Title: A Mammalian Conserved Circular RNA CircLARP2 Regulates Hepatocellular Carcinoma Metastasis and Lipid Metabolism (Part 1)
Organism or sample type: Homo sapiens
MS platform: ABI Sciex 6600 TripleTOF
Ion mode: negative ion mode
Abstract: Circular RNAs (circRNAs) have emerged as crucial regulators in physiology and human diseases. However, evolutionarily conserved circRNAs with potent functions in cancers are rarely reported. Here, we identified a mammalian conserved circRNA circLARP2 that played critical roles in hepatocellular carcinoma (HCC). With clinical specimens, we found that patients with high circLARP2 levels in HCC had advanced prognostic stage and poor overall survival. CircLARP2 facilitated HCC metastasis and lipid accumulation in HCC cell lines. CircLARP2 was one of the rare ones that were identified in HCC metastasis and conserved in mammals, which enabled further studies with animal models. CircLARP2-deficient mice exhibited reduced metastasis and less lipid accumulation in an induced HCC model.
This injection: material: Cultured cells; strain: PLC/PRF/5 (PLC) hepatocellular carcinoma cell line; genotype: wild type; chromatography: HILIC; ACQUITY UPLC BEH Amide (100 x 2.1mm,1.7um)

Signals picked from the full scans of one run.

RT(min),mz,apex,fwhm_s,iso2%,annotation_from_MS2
12.81,860.6418,8.8e6,10,15,C46H90NO8P [M+HCOO]-
12.81,780.5946,1.4e6,10,13,C45H84NO7P [M-H]-
12.81,1618.3264,1.2e6,6,46,
12.84,899.6507,5.1e6,9,16,
12.86,883.6946,1.9e6,9,19,SM 44:3;O2; C49H95N2O6P [M+HCOO]-
12.86,844.6102,1.5e6,16,43,PS 40:1; C46H88NO10P [M-H]-
12.90,912.6741,1.9e6,13,18,PC 42:3; C50H94NO8P [M+HCOO]-
12.90,1192.7986,1.8e6,6,28,C62H114NO20-
12.97,1166.7831,6.8e6,7,27,C60H112NO20-
12.97,993.6544,1.7e6,12,-,
13.04,664.5914,1.5e7,8,10,C41H78NO5-
13.04,1018.7451,2.3e6,6,22,C55H104NO15-
13.04,618.5856,2.3e6,8,12,C40H76NO3-
13.04,654.5627,1.8e6,6,-,
13.04,1494.9473,1.2e6,8,39,
13.06,655.5660,1.5e6,8,17,
13.07,798.6054,4.0e6,17,15,
13.09,854.6762,8.3e7,7,17,C49H92NO10-
13.09,808.6704,1.7e7,7,15,C48H90NO8-
13.09,638.5755,1.3e7,8,10,
13.09,922.6639,6.8e6,8,17,
13.09,772.5895,5.2e6,13,13,
13.09,844.6482,4.7e6,8,43,
13.09,848.6196,2.8e6,8,18,PE 44:5; C49H88NO8P [M-H]-
13.09,871.6626,2.5e6,6,17,
13.09,592.5698,1.9e6,8,10,
13.09,898.7025,1.4e6,7,16,
13.12,742.5786,1.7e6,22,13,
13.14,859.6939,1.7e7,9,16,
13.14,799.6731,2.1e6,8,14,C46H93N2O6P [M-H]-
13.14,927.6820,1.6e6,11,15,
13.16,828.6606,4.1e7,7,15,
13.16,690.6071,4.0e7,7,11,C43H80NO5-
13.16,1383.8780,1.2e7,8,35,
13.16,782.6547,9.1e6,7,15,
13.16,644.6013,5.4e6,7,12,C42H78NO3-
13.16,680.5783,2.7e6,8,-,
13.16,707.5974,2.5e6,7,12,
13.16,822.6050,2.5e6,8,-,PE 42:4; C47H86NO8P [M-H]-
13.16,1451.8658,2.3e6,8,40,
13.16,818.6323,2.2e6,9,40,
13.16,758.5949,1.6e6,8,13,
13.18,896.6471,3.3e6,7,15,
13.18,1030.7454,1.4e6,7,27,C56H104NO15-
13.21,833.6789,6.6e6,8,15,SM 40:0;O2; C45H93N2O6P [M+HCOO]-
13.21,1337.8725,2.8e6,9,34,
13.21,681.5817,2.1e6,10,-,
13.23,664.5914,1.5e7,7,11,C41H78NO5-
13.23,618.5854,2.3e6,6,13,C40H76NO3-
13.23,654.5627,1.4e6,6,-,
13.24,1004.7296,6.8e6,7,22,C54H102NO15-
13.24,958.7236,2.4e6,7,21,
13.24,1072.7169,1.4e6,6,21,
13.26,871.6959,8.0e6,8,17,
13.26,939.6842,1.3e6,8,17,
13.33,845.6796,3.3e7,10,16,SM 41:1;O2; C46H93N2O6P [M+HCOO]-
13.33,913.6675,4.9e6,10,16,
13.33,785.6576,3.8e6,10,14,
13.33,981.6550,1.4e6,10,19,
13.35,830.6108,1.2e6,7,34,C49H86NO7P [M-H]-
13.37,1221.8251,8.1e6,8,30,
13.39,1175.8199,3.5e6,9,27,
13.39,1289.8126,1.5e6,8,36,
13.40,1206.8149,3.6e6,8,29,C63H116NO20-
13.42,666.6070,2.9e6,7,11,C41H80NO5-
13.48,1180.7982,8.1e7,8,28,C61H114NO20-
13.48,1134.7925,1.1e7,8,26,
13.48,856.6914,4.8e6,6,18,C49H94NO10-
13.48,640.5910,4.4e6,6,11,
13.48,1170.7697,2.8e6,10,55,
13.49,1248.7855,1.1e7,10,30,
13.49,1316.7734,2.2e6,10,30,
13.51,830.6762,2.6e6,7,13,C47H92NO10-
13.53,710.6334,3.6e6,7,13,C43H84NO6-
13.53,846.6608,2.7e6,9,23,
13.55,695.5973,1.8e6,7,11,
13.56,678.6069,1.7e7,7,13,C42H80NO5-
13.56,668.5785,3.2e6,7,35,
13.56,632.6012,2.4e6,7,11,C41H78NO3-
13.60,868.6922,2.9e6,7,13,C50H94NO10-
13.63,652.5913,6.4e6,7,11,
13.63,824.5822,1.6e6,11,14,
13.63,642.5624,1.3e6,6,33,
13.65,756.5944,8.3e6,10,14,
13.67,1044.7611,3.5e6,7,25,C57H106NO15-
13.67,910.6638,2.4e6,6,19,
13.67,832.6487,2.2e6,6,44,
13.69,842.6761,1.9e7,6,17,C48H92NO10-
13.69,796.6705,4.2e6,6,15,
13.69,874.7027,3.8e6,6,17,
13.72,1154.7205,1.8e6,6,31,
13.74,1086.7324,1.1e7,6,21,
13.74,1008.7167,2.8e6,6,46,
13.76,1018.7451,7.7e7,7,22,C55H104NO15-
13.76,972.7391,2.5e7,7,22,
13.76,885.7103,8.2e6,7,17,C50H98N2O8P-
13.76,678.6069,5.8e6,7,12,C42H80NO5-
13.76,914.6895,5.7e6,9,20,PC 42:2; C50H96NO8P [M+HCOO]-
13.77,782.6101,1.9e6,18,14,C45H86NO7P [M-H]-
13.77,1194.8144,1.3e6,7,-,
13.82,888.6738,2.2e6,18,18,PC 40:1; C48H94NO8P [M+HCOO]-
13.84,859.6944,2.1e8,9,16,
13.84,799.6727,2.1e7,9,14,
13.86,1674.3900,7.3e6,7,63,
13.86,1742.3775,1.3e6,9,62,
13.89,927.6821,1.2e7,14,18,
13.89,989.6533,1.4e6,14,-,
13.91,849.6656,1.5e6,14,40,
13.95,995.6695,2.8e6,9,18,
13.95,680.6226,1.6e6,6,25,C42H82NO5-
13.96,1194.8147,1.7e6,7,35,
14.05,826.6369,2.0e6,8,15,PE 42:2; C47H90NO8P [M-H]-
14.05,1032.7609,1.7e6,7,-,C56H106NO15-
14.07,646.6170,1.9e7,7,11,C42H80NO3-
14.07,682.5942,8.9e6,8,37,
14.07,760.6105,3.3e6,8,13,
14.07,676.6277,2.1e6,8,11,
14.07,736.6491,1.2e6,9,-,
14.09,692.6227,1.4e8,7,13,C43H82NO5-
14.09,882.7077,4.7e6,7,19,C51H96NO10-
14.09,709.6130,4.2e6,9,13,
14.09,1020.7607,2.2e6,7,22,C55H106NO15-
14.09,1340.2461,1.9e6,5,42,
14.14,800.6211,2.6e6,8,14,PE 40:1; C45H88NO8P [M-H]-
14.15,666.6071,6.3e7,7,11,C41H80NO5-
14.15,620.6011,9.2e6,7,10,
14.15,656.5784,3.4e6,8,40,
14.15,850.6359,3.3e6,8,16,
14.17,734.5945,1.6e6,8,12,
14.19,856.6918,1.2e8,7,17,C49H94NO10-
14.19,810.6861,2.5e7,7,16,C48H92NO8-
14.19,924.6793,1.0e7,8,17,
14.19,1668.3849,2.3e6,6,72,
14.19,718.6386,1.6e6,8,18,C45H84NO5-
14.20,846.6631,5.9e6,9,43,
14.20,873.6777,1.9e6,6,22,
14.20,900.7181,1.5e6,7,17,
14.22,992.6669,1.7e6,11,21,
14.24,861.7096,5.7e6,9,15,C48H98N2O8P-
14.24,1032.7610,1.7e6,8,25,
14.27,709.6133,2.9e6,8,13,
14.27,647.6206,2.7e6,8,-,
14.27,760.6106,2.1e6,7,-,
14.27,929.6989,1.3e6,9,12,
14.29,682.5943,6.1e6,8,-,
14.36,873.7134,4.2e6,12,17,
14.41,1208.8316,2.5e6,7,30,
14.43,694.6386,8.7e6,7,12,C43H84NO5-
14.43,684.6115,2.2e6,7,38,
14.49,870.7083,3.4e6,7,14,C50H96NO10-
14.50,668.6234,5.5e6,6,11,C41H82NO5-
14.50,658.5946,1.5e6,7,36,
14.52,858.7090,2.7e6,6,13,
14.52,874.6940,1.2e6,10,23,
14.58,706.6393,5.1e6,8,14,C44H84NO5-
14.58,696.6106,1.8e6,6,-,
14.59,712.6500,1.3e6,7,12,C43H86NO6-
14.65,680.6230,2.7e7,8,12,C42H82NO5-
14.65,670.5946,6.6e6,8,35,
14.65,634.6173,3.7e6,8,11,C41H80NO3-
14.65,697.6134,2.4e6,10,-,
14.65,748.6106,1.5e6,8,12,
14.65,784.6265,1.3e6,10,16,C45H87NO7P-
14.67,870.7081,3.6e6,8,18,C50H96NO10-
14.70,1046.7776,3.2e6,7,25,
14.72,942.7218,2.0e6,11,20,PC 44:2; C52H100NO8P [M+HCOO]-
14.79,242.9443,1.6e6,102,-,
14.81,916.7061,3.4e6,10,18,PC 42:1; C50H98NO8P [M+HCOO]-
14.83,887.7271,3.4e6,10,17,C50H100N2O8P-
14.99,682.6390,1.2e6,8,12,
15.03,710.6261,2.0e6,5,-,
15.05,720.6546,6.0e6,6,13,C45H86NO5-
15.06,828.6526,2.8e6,8,15,
15.10,884.7235,5.2e6,7,21,C51H98NO10-
15.10,678.6438,2.5e6,7,15,
15.13,694.6383,1.5e8,8,13,C43H84NO5-
15.13,648.6325,2.1e7,8,12,
15.13,711.6286,5.3e6,10,12,
15.13,1344.2776,2.7e6,6,48,
15.15,684.6097,1.3e7,10,36,
15.15,762.6260,4.1e6,8,14,
15.20,248.9614,1.5e6,101,-,
15.20,316.9492,1.4e6,100,-,
15.42,708.6547,4.5e6,6,12,C44H86NO5-
15.42,698.6262,1.8e6,8,37,
15.43,1343.9085,2.1e6,10,35,
15.45,696.6545,4.5e6,6,13,C43H86NO5-
15.45,686.6262,1.6e6,6,37,
15.53,1369.9236,3.0e6,10,39,
15.56,708.6545,4.3e6,8,13,C44H86NO5-
15.56,698.6258,1.9e6,7,35,
15.62,1395.9394,2.6e6,10,40,
15.67,1011.8159,1.4e6,9,25,
15.87,680.6591,3.3e6,6,13,
15.92,1345.9223,2.7e6,9,37,
15.92,712.6409,1.6e6,6,37,
15.94,722.6697,3.7e6,6,14,C45H88NO5-
15.94,1422.9547,1.3e6,14,-,
15.96,1371.9374,1.7e7,9,39,
15.96,1393.9196,3.7e6,9,45,
15.99,1448.9708,1.6e6,12,-,
16.03,1397.9528,2.2e7,7,39,
16.03,1419.9352,4.2e6,10,51,
16.10,1423.9691,1.3e7,9,41,
16.10,1445.9513,2.8e6,9,59,
16.19,1385.9536,5.0e6,10,41,
16.19,1449.9851,3.6e6,10,-,
16.19,1407.9358,1.2e6,9,44,
16.24,1411.9697,4.8e6,9,43,
16.24,1013.8308,2.3e6,9,24,
16.24,1433.9515,1.3e6,7,51,
16.32,1437.9888,1.6e6,7,44,
16.35,1347.9376,1.6e6,8,35,
16.35,1395.9351,1.3e6,8,-,
16.37,1373.9533,8.9e6,8,41,
16.37,1421.9510,4.8e6,10,-,
16.39,1399.9685,4.1e7,8,41,
16.44,1425.9841,3.6e7,8,43,
16.44,1447.9664,4.2e6,11,-,
16.49,1452.0000,1.2e7,9,46,
16.51,1473.9823,2.0e6,10,57,
16.55,231.9321,1.8e6,84,-,
16.57,1413.9851,8.8e6,9,40,
16.57,1387.9693,2.7e6,9,40,
16.57,1478.0131,1.3e6,23,-,
16.58,1435.9672,2.0e6,9,45,
16.62,1440.0009,4.9e6,8,44,
16.69,1423.9668,2.3e6,12,-,
16.71,1401.9843,1.9e7,9,39,
16.71,1375.9690,4.9e6,8,37,
16.75,1428.0001,3.2e7,9,43,
16.75,1449.9820,3.8e6,12,-,
16.78,1454.0156,1.5e7,9,43,
16.80,1475.9979,2.3e6,10,-,
16.89,1416.0008,3.4e6,9,37,
16.91,1442.0165,4.5e6,9,42,
17.01,1425.9829,2.3e6,11,-,
17.01,1451.9978,2.2e6,10,-,
17.03,1404.0001,1.2e7,9,39,
17.03,1430.0156,1.2e7,9,39,
17.03,1456.0311,9.4e6,9,45,
17.05,1478.0133,1.6e6,11,-,
17.09,1095.9090,2.0e6,9,28,
17.39,1123.9408,1.7e6,9,29,
17.41,1097.9248,1.9e6,8,28,
17.45,235.9267,2.0e6,283,-,
17.57,929.7853,1.9e6,8,22,
17.57,206.9729,1.4e6,63,2,
17.59,903.7695,2.2e6,6,22,
21.14,306.9204,1.4e6,72,29,
21.26,316.9492,6.5e6,19,-,
21.26,248.9614,4.9e6,24,-,
21.26,384.9371,4.7e6,18,-,
21.26,452.9249,4.2e6,17,4,
21.26,520.9124,3.8e6,16,4,
21.26,588.9003,3.1e6,15,5,
21.26,656.8882,2.2e6,14,5,
21.26,724.8760,1.6e6,14,-,
21.26,792.8637,1.2e6,13,7,
